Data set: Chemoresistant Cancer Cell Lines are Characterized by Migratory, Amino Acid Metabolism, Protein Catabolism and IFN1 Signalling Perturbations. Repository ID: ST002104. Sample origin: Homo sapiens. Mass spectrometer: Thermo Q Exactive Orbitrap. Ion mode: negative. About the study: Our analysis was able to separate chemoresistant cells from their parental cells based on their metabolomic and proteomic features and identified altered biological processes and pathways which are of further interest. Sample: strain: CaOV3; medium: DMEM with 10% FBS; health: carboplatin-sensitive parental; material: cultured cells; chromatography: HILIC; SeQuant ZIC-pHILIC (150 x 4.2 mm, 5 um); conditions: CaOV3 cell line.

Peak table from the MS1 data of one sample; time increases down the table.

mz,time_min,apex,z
346.0551,13.78,8.4e5,-
457.4406,13.78,6.2e5,-
357.9869,13.78,5.9e5,-
724.0751,13.79,2.7e6,1
352.0620,13.79,1.7e6,-
520.0264,13.79,7.2e5,-
334.9185,13.79,5.5e5,-
314.0228,13.81,1.7e6,-
292.0410,13.81,1.5e6,-
562.0341,13.81,1.3e6,-
398.0044,13.81,1.2e6,-
830.0387,13.81,9.9e5,-
563.9896,13.81,9.1e5,-
403.0808,13.81,8.3e5,-
808.0566,13.81,8.2e5,-
220.0823,13.81,7.1e5,-
604.0088,13.81,5.6e5,-
384.0669,13.81,5.5e5,-
746.0558,13.82,1.2e6,-
226.0483,13.82,1.1e6,-
542.0083,13.82,9.7e5,-
392.0548,13.82,9.3e5,-
490.0046,13.82,8.8e5,-
292.1033,13.82,8.5e5,-
565.2001,13.82,6.5e5,-
280.9416,13.82,6.4e5,-
414.0621,13.82,5.6e5,-
256.0951,13.84,3.5e6,1
219.0034,13.84,2.0e6,-
436.0439,13.84,1.1e6,-
467.4977,13.84,1.0e6,-
803.9513,13.84,1.0e6,-
254.0020,13.84,8.5e5,-
298.9519,13.84,8.4e5,-
531.0271,13.84,8.1e5,-
258.9597,13.84,7.4e5,-
480.0076,13.84,6.7e5,-
336.0049,13.84,6.4e5,-
684.0824,13.85,3.8e6,1
508.0416,13.85,3.6e6,1
